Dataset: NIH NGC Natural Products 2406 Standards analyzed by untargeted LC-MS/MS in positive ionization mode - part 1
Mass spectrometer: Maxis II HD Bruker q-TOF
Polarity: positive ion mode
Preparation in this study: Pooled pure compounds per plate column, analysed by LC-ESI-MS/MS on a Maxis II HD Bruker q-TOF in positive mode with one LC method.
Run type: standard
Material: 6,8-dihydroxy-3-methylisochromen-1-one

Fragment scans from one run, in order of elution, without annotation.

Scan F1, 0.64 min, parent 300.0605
Peak,Mass,Intensity (%)
1,79.0537,18
2,91.0571,15
3,93.0710,24
4,107.0855,36
5,108.0939,7
6,123.1163,14
7,145.9757,10
8,147.1124,13
9,149.1324,100
10,150.1352,21
11,163.1470,7
12,205.1931,76
13,222.2209,20
14,223.1656,7

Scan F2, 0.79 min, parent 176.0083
Peak,Mass,Intensity (%)
1,86.0046,100
2,94.9850,15
3,95.0086,75
4,95.0604,7
5,95.9128,7
6,104.0127,61
7,116.0111,13
8,137.0022,17
9,170.9987,7

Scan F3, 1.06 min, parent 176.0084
Peak,Mass,Intensity (%)
1,86.0040,59
2,87.9958,19
3,91.0530,13
4,95.0086,100
5,103.9173,5
6,104.0126,65
7,104.9910,13
8,116.0067,11
9,117.0062,9
10,136.9592,6
11,137.0041,15
12,146.0081,9

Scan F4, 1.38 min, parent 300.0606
Peak,Mass,Intensity (%)
1,79.0210,9
2,91.0554,13
3,93.0745,12
4,94.0739,9
5,107.0863,36
6,107.1149,13
7,108.0895,13
8,119.0494,9
9,121.0961,25
10,149.1348,100
11,180.9840,11
12,205.1959,53
13,222.2220,49
14,223.1820,11

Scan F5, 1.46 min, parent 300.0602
Peak,Mass,Intensity (%)
1,81.0735,15
2,93.0690,31
3,105.0350,11
4,107.0883,35
5,122.1024,13
6,123.1176,12
7,135.1164,30
8,149.1306,100
9,150.1371,19
10,163.1468,14
11,205.1948,100
12,206.2025,13
13,213.0108,11
14,222.2329,11

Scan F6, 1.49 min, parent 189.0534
Peak,Mass,Intensity (%)
1,89.0392,5
2,96.0474,5
3,102.0435,5
4,118.0393,11
5,129.0309,39
6,146.0381,13
7,146.9602,5
8,161.0502,6
9,187.2063,5
10,189.0544,100

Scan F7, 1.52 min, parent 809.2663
Peak,Mass,Intensity (%)
1,119.0477,30
2,123.0443,14
3,147.0437,100
4,148.0468,13
5,165.0529,10
6,175.0382,76
7,176.0419,4
8,179.0720,10
9,189.0528,44
10,193.0482,30
11,207.0654,72
12,208.0676,7
13,225.0757,77
14,226.0661,7

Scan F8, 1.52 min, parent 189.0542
Peak,Mass,Intensity (%)
1,76.0304,13
2,99.9992,7
3,102.0344,10
4,105.0456,7
5,117.0301,6
6,118.0418,7
7,129.0341,100
8,145.0298,7
9,161.0513,5
10,174.0296,7
11,189.0553,72

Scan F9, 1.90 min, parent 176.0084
Peak,Mass,Intensity (%)
1,76.9982,5
2,86.0046,34
3,86.9943,12
4,87.9994,10
5,95.0091,100
6,96.0018,11
7,99.0060,6
8,104.0154,45
9,107.0005,5
10,108.0081,5
11,109.9882,5
12,116.0044,24
13,125.0110,11
14,138.9783,5

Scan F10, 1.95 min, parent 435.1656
Peak,Mass,Intensity (%)
1,144.0762,5
2,147.0710,5
3,148.0736,16
4,150.0898,7
5,173.0706,11
6,178.0871,5
7,188.0744,14
8,200.0821,8
9,369.1028,13
10,371.1513,13
11,384.1288,7
12,399.1460,20
13,417.1548,9
14,435.1660,100

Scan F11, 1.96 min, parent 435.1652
Peak,Mass,Intensity (%)
1,131.0721,10
2,146.0967,11
3,148.0749,25
4,150.0938,10
5,174.0912,8
6,178.0829,7
7,191.0625,9
8,192.1027,9
9,328.1261,8
10,371.1524,12
11,384.1265,10
12,399.1412,28
13,417.1625,12
14,435.1674,100

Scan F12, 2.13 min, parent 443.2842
Peak,Mass,Intensity (%)
1,84.0814,28
2,86.0960,8
3,97.1003,9
4,130.0850,12
5,144.1138,21
6,172.1072,15
7,189.1335,16
8,215.1157,18
9,243.1449,11
10,377.2643,8
11,389.2505,11
12,395.2717,18
13,425.2772,46
14,443.2902,100

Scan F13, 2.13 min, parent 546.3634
Peak,Mass,Intensity (%)
1,120.0847,8
2,144.1142,33
3,170.0937,8
4,172.1094,17
5,176.1450,14
6,189.1364,20
7,261.1578,8
8,289.1506,9
9,310.2152,9
10,498.3521,9
11,516.3575,7
12,528.3138,9
13,528.3468,8
14,546.3660,100

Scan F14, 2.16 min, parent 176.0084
Peak,Mass,Intensity (%)
1,86.0052,16
2,86.0667,3
3,86.9918,6
4,87.9280,4
5,95.0088,100
6,95.9973,18
7,96.1111,5
8,104.0133,33
9,107.9939,4
10,116.0034,16
11,118.9925,4
12,125.0111,4
13,127.0034,4
14,146.0073,6

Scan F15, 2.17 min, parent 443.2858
Peak,Mass,Intensity (%)
1,84.0809,36
2,126.1025,10
3,130.0862,9
4,144.1138,15
5,172.1081,15
6,189.1333,32
7,215.1145,14
8,333.2669,9
9,377.2622,9
10,378.2701,8
11,395.2680,12
12,407.2610,10
13,425.2784,22
14,443.2885,100

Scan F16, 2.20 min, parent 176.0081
Peak,Mass,Intensity (%)
1,77.9897,13
2,85.9966,17
3,86.9935,16
4,95.0080,100
5,102.9517,7
6,104.0136,66
7,105.0115,7
8,106.9318,6
9,108.0107,4
10,116.0049,39
11,116.9942,12
12,125.0117,11
13,129.0089,4
14,146.0094,6

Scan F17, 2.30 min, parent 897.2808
Peak,Mass,Intensity (%)
1,195.0916,43
2,196.0955,14
3,202.0503,11
4,217.0604,8
5,257.0919,5
6,285.0857,4
7,303.0994,32
8,341.1414,16
9,348.1017,6
10,369.1356,100
11,370.1402,24
12,413.1236,8
13,449.1455,76
14,450.1496,20

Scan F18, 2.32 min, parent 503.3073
Peak,Mass,Intensity (%)
1,86.0705,20
2,100.0839,26
3,114.1002,30
4,126.1034,22
5,129.1008,17
6,140.1087,25
7,144.1130,38
8,157.1349,18
9,199.1555,100
10,215.1154,23
11,243.1472,70
12,244.1500,24
13,260.1501,24
14,503.3107,50

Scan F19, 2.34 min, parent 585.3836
Peak,Mass,Intensity (%)
1,84.0805,5
2,126.1021,4
3,130.0867,4
4,144.1126,5
5,189.1342,7
6,215.1146,17
7,243.1457,3
8,261.1568,4
9,455.2914,2
10,519.3529,3
11,537.3670,5
12,549.3663,3
13,567.3796,9
14,585.3887,100

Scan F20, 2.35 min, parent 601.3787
Peak,Mass,Intensity (%)
1,84.0781,6
2,130.0874,8
3,144.1135,5
4,172.1091,5
5,189.1342,9
6,199.1555,11
7,215.1151,19
8,261.1567,7
9,345.1761,9
10,385.2142,5
11,555.3438,23
12,569.3564,5
13,583.3721,9
14,601.3861,100

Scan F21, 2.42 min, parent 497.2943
Peak,Mass,Intensity (%)
1,84.0802,9
2,93.0683,4
3,107.0496,7
4,131.0882,6
5,144.1125,9
6,189.1345,11
7,215.1139,31
8,216.1178,6
9,243.1434,6
10,261.1553,9
11,449.2769,18
12,479.2840,5
13,480.2961,5
14,497.2969,100

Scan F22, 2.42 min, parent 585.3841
Peak,Mass,Intensity (%)
1,84.0801,8
2,144.1138,10
3,145.1162,5
4,189.1362,9
5,215.1124,20
6,243.1435,6
7,261.1502,3
8,531.3747,3
9,537.3732,6
10,549.3604,4
11,566.3657,7
12,567.3781,12
13,568.3784,6
14,585.3871,100

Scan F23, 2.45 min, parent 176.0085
Peak,Mass,Intensity (%)
1,76.9961,7
2,77.9763,9
3,86.0024,39
4,86.9958,13
5,87.0821,9
6,89.0061,4
7,95.0086,100
8,96.0048,13
9,104.0154,72
10,107.0038,6
11,116.0079,34
12,125.0102,32
13,146.0068,18
14,155.9393,3

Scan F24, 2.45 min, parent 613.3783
Peak,Mass,Intensity (%)
1,84.0809,6
2,126.1017,4
3,144.1125,6
4,172.1089,3
5,189.1354,9
6,215.1137,19
7,261.1552,6
8,501.3406,3
9,519.3585,4
10,549.3676,4
11,565.3625,5
12,567.3766,11
13,595.3739,3
14,613.3833,100

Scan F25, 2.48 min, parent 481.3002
Peak,Mass,Intensity (%)
1,84.0812,9
2,107.0483,9
3,121.0647,8
4,126.1030,6
5,130.0858,4
6,133.0657,4
7,144.1137,12
8,189.1340,9
9,215.1156,26
10,261.1567,5
11,433.2826,18
12,463.2924,8
13,464.2981,3
14,481.3041,100

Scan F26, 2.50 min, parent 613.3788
Peak,Mass,Intensity (%)
1,79.0203,5
2,84.0811,7
3,126.1020,5
4,144.1117,6
5,189.1353,14
6,215.1124,27
7,261.1548,5
8,501.3432,5
9,549.3658,5
10,565.3583,6
11,567.3756,25
12,568.3726,7
13,595.3699,7
14,613.3856,100

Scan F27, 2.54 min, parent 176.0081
Peak,Mass,Intensity (%)
1,77.9893,6
2,86.0035,26
3,86.9952,12
4,89.9988,5
5,95.0084,100
6,96.9961,4
7,103.9520,6
8,104.0137,79
9,105.0069,8
10,108.0131,8
11,116.0075,34
12,117.9990,4
13,125.0114,15
14,147.0025,6

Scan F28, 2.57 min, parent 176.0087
Peak,Mass,Intensity (%)
1,76.9986,19
2,86.0046,72
3,86.9941,22
4,95.0073,100
5,95.9976,9
6,99.0056,8
7,104.0141,53
8,104.9108,10
9,113.0202,5
10,116.0057,55
11,125.0103,36
12,125.9994,5
13,130.0647,7
14,134.9836,11

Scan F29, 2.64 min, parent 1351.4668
Peak,Mass,Intensity (%)
1,156.0779,11
2,197.1068,100
3,198.1116,13
4,213.1013,9
5,225.1024,22
6,241.0941,6
7,287.0987,10
8,288.1142,5
9,371.1499,41
10,372.1519,10
11,416.1404,5
12,450.1582,5
13,451.1557,27
14,452.1617,6

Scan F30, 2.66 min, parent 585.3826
Peak,Mass,Intensity (%)
1,84.0802,4
2,114.1023,6
3,126.1008,6
4,129.1024,4
5,144.1149,6
6,189.1337,9
7,199.1558,33
8,215.1153,9
9,243.1445,19
10,260.1482,10
11,511.3135,18
12,512.3141,4
13,567.3774,9
14,585.3870,100

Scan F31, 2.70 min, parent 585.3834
Peak,Mass,Intensity (%)
1,84.0803,7
2,114.0996,7
3,129.1016,7
4,189.1365,16
5,199.1555,30
6,215.1129,25
7,243.1475,20
8,260.1484,8
9,455.2874,6
10,463.2906,9
11,511.3136,38
12,512.3158,7
13,567.3729,8
14,585.3889,100

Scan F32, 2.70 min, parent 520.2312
Peak,Mass,Intensity (%)
1,84.0804,54
2,95.0506,14
3,109.0766,14
4,122.0598,18
5,131.0869,20
6,144.1157,23
7,148.0396,100
8,189.1326,36
9,215.1132,82
10,216.0343,19
11,229.0497,33
12,261.1569,15
13,473.3086,35
14,520.2352,61

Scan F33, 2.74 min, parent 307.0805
Peak,Mass,Intensity (%)
1,160.0782,3
2,186.0349,3
3,187.0385,11
4,211.0437,3
5,219.0247,9
6,219.0656,6
7,229.0489,100
8,230.0536,8
9,247.0390,4
10,257.0445,14
11,275.0624,9

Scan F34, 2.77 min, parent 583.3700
Peak,Mass,Intensity (%)
1,84.0806,48
2,126.1022,33
3,128.0699,20
4,130.0839,23
5,144.1131,27
6,189.1343,68
7,199.1525,40
8,215.1134,100
9,243.1463,23
10,260.1480,19
11,385.2078,19
12,509.3050,21
13,535.3880,34
14,565.3603,44

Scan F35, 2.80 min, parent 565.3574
Peak,Mass,Intensity (%)
1,84.0805,16
2,126.1049,7
3,130.0851,10
4,133.0678,5
5,144.1143,19
6,159.1167,6
7,172.1071,6
8,189.1355,26
9,215.1141,44
10,517.3361,8
11,547.3499,27
12,548.3527,7
13,549.3594,7
14,565.3605,100

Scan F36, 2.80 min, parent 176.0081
Peak,Mass,Intensity (%)
1,78.0114,6
2,85.9743,5
3,86.0090,9
4,86.9904,5
5,95.0094,100
6,95.9990,24
7,96.9945,6
8,104.0138,52
9,106.9980,6
10,108.9979,8
11,116.0050,62
12,118.9934,7
13,125.0110,11
14,146.0067,25

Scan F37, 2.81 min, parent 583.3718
Peak,Mass,Intensity (%)
1,84.0800,17
2,126.1023,13
3,144.1126,15
4,189.1342,26
5,199.1552,24
6,215.1131,26
7,243.1448,16
8,260.1479,15
9,261.1547,14
10,385.2081,100
11,386.2084,11
12,455.2467,14
13,511.3118,7
14,565.3644,12

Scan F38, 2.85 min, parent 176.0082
Peak,Mass,Intensity (%)
1,76.9969,4
2,86.0039,18
3,86.9938,15
4,95.0094,100
5,96.0035,12
6,104.0142,37
7,105.0148,10
8,106.9986,5
9,107.0784,6
10,116.0075,30
11,120.9643,5
12,125.0122,23
13,129.0037,5
14,146.0085,9

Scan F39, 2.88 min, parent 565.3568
Peak,Mass,Intensity (%)
1,84.0813,15
2,93.0705,4
3,119.0848,5
4,126.1021,7
5,130.0855,11
6,144.1127,17
7,189.1359,25
8,215.1144,30
9,517.3422,7
10,529.3361,5
11,547.3496,23
12,548.3536,7
13,549.3657,6
14,565.3626,100

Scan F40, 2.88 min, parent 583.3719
Peak,Mass,Intensity (%)
1,84.0807,24
2,126.1024,19
3,144.1127,22
4,172.1073,13
5,189.1340,43
6,199.1537,24
7,215.1143,54
8,243.1429,21
9,260.1482,13
10,385.2075,100
11,386.2148,15
12,455.2475,14
13,535.3842,14
14,565.3894,13

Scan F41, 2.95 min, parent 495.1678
Peak,Mass,Intensity (%)
1,147.0543,15
2,182.0943,10
3,183.0916,53
4,184.0941,10
5,185.0708,9
6,185.1076,10
7,197.1068,11
8,199.1218,11
9,225.1012,14
10,243.1131,72
11,244.1157,10
12,271.1078,100
13,272.1129,14
14,417.1555,30

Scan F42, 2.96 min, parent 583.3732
Peak,Mass,Intensity (%)
1,84.0802,56
2,144.1129,59
3,147.1147,37
4,172.1065,32
5,189.1344,100
6,199.1567,86
7,215.1132,85
8,243.1435,69
9,260.1457,48
10,261.1574,34
11,385.2074,68
12,455.2835,40
13,511.3173,54
14,535.3828,52

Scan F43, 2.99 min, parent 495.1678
Peak,Mass,Intensity (%)
1,84.0800,13
2,147.0566,19
3,183.0910,69
4,185.0533,13
5,185.0728,18
6,185.1079,16
7,189.1362,21
8,199.1261,14
9,205.0603,12
10,225.1049,20
11,243.1121,73
12,271.1066,100
13,272.1116,26
14,417.1515,30

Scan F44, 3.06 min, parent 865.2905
Peak,Mass,Intensity (%)
1,147.0532,9
2,156.0806,25
3,188.0710,8
4,197.1062,100
5,198.1111,9
6,213.1027,43
7,225.1047,11
8,257.1024,5
9,270.0986,9
10,287.1057,7
11,371.1542,15
12,416.1463,10
13,433.1509,61
14,434.1573,15

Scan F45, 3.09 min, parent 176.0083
Peak,Mass,Intensity (%)
1,76.9997,6
2,77.9881,11
3,78.9891,5
4,86.0031,19
5,86.9925,5
6,92.9728,6
7,95.0092,100
8,96.0055,13
9,100.0014,7
10,104.0142,50
11,116.0055,39
12,116.9937,6
13,125.0093,8
14,146.0077,11

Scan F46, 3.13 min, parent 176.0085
Peak,Mass,Intensity (%)
1,76.9970,13
2,85.9395,11
3,86.0017,57
4,94.9863,12
5,95.0085,92
6,95.9984,74
7,104.0135,100
8,105.0170,10
9,116.0048,82
10,116.9977,25
11,125.0097,46
12,137.9761,18
13,146.0076,10
14,147.0073,20

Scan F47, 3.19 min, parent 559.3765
Peak,Mass,Intensity (%)
1,84.0797,22
2,114.1029,16
3,144.1128,16
4,189.1347,24
5,199.1551,69
6,215.1130,38
7,243.1459,37
8,260.1480,25
9,261.1539,13
10,511.3131,40
11,512.3143,14
12,521.3359,100
13,522.3384,30
14,559.3804,18

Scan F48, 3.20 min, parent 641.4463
Peak,Mass,Intensity (%)
1,114.1023,20
2,189.1327,8
3,199.1558,100
4,200.1575,13
5,215.1145,14
6,243.1426,37
7,260.1495,45
8,426.2823,8
9,463.2952,9
10,511.3111,49
11,512.3176,10
12,567.3761,14
13,568.3723,7
14,641.4499,21

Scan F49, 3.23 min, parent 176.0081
Peak,Mass,Intensity (%)
1,76.9975,5
2,77.9875,6
3,86.0039,15
4,86.9927,25
5,95.0084,100
6,95.0847,5
7,95.9998,12
8,96.0857,8
9,104.0137,47
10,105.0166,5
11,106.9984,5
12,109.9848,5
13,116.0038,27
14,146.0059,13

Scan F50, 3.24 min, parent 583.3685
Peak,Mass,Intensity (%)
1,84.0812,35
2,126.1021,34
3,129.1014,21
4,144.1145,30
5,189.1352,73
6,199.1561,100
7,215.1117,56
8,243.1450,55
9,260.1471,33
10,455.2795,63
11,471.2847,42
12,481.3018,85
13,482.3071,19
14,583.3646,39

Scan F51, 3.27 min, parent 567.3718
Peak,Mass,Intensity (%)
1,84.0810,33
2,126.1024,16
3,144.1130,21
4,172.1076,13
5,189.1355,37
6,199.1572,38
7,215.1121,24
8,243.1450,21
9,511.3112,22
10,521.3367,26
11,527.3124,18
12,535.3712,13
13,551.3784,11
14,567.3779,100

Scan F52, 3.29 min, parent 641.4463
Peak,Mass,Intensity (%)
1,84.0797,5
2,126.1025,6
3,144.1117,6
4,189.1320,14
5,199.1552,11
6,215.1156,21
7,261.1568,6
8,455.2883,23
9,463.2917,14
10,493.3035,11
11,511.3145,100
12,512.3121,18
13,567.3757,12
14,641.4493,13

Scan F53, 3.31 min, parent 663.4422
Peak,Mass,Intensity (%)
1,84.0807,8
2,107.0854,8
3,119.0847,6
4,126.1015,5
5,130.0847,5
6,144.1123,9
7,147.0780,10
8,189.1336,5
9,215.1154,15
10,517.3773,5
11,615.4377,5
12,645.4413,6
13,646.4464,5
14,663.4487,100

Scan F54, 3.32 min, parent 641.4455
Peak,Mass,Intensity (%)
1,84.0807,9
2,114.1040,5
3,133.0609,5
4,144.1098,6
5,189.1333,9
6,199.1537,11
7,215.1136,27
8,407.2648,12
9,455.2855,100
10,456.2851,12
11,493.3005,5
12,511.3091,29
13,512.3116,5
14,567.3743,9

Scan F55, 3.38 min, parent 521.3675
Peak,Mass,Intensity (%)
1,107.0490,4
2,114.0551,4
3,116.0698,5
4,130.0947,5
5,158.0907,6
6,175.1186,12
7,188.0925,3
8,201.0974,36
9,247.1408,4
10,473.3483,23
11,474.3535,5
12,503.3592,17
13,504.3568,3
14,521.3707,100

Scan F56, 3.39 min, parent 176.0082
Peak,Mass,Intensity (%)
1,86.0042,63
2,95.0083,100
3,95.0848,10
4,99.0049,12
5,104.0159,58
6,116.0027,45
7,117.0131,4
8,118.0412,7
9,125.0103,10
10,170.9971,6

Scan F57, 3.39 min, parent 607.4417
Peak,Mass,Intensity (%)
1,84.0808,15
2,109.1044,4
3,126.1036,5
4,133.0981,5
5,144.1141,7
6,172.1096,6
7,189.1359,11
8,215.1137,16
9,216.1094,8
10,261.1570,5
11,301.1598,4
12,559.4202,13
13,589.4313,6
14,607.4359,100

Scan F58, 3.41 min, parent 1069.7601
Peak,Mass,Intensity (%)
1,189.1334,5
2,215.1137,11
3,261.1553,4
4,487.3638,10
5,488.3664,3
6,517.3756,6
7,535.3855,100
8,536.3877,25
9,537.3923,4

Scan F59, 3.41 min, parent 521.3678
Peak,Mass,Intensity (%)
1,95.0857,6
2,107.0491,7
3,107.0861,7
4,130.0956,6
5,131.0845,6
6,158.0869,5
7,175.1181,16
8,201.0974,24
9,215.1142,8
10,247.1395,5
11,473.3485,22
12,474.3492,6
13,503.3543,14
14,521.3665,100

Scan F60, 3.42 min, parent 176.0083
Peak,Mass,Intensity (%)
1,86.0046,45
2,87.0030,20
3,95.0076,100
4,95.0945,12
5,95.8560,12
6,96.0017,9
7,96.1135,9
8,102.0171,12
9,104.0150,12
10,105.0165,16
11,108.8486,13
12,116.0061,34
13,117.0026,11
14,155.9400,11
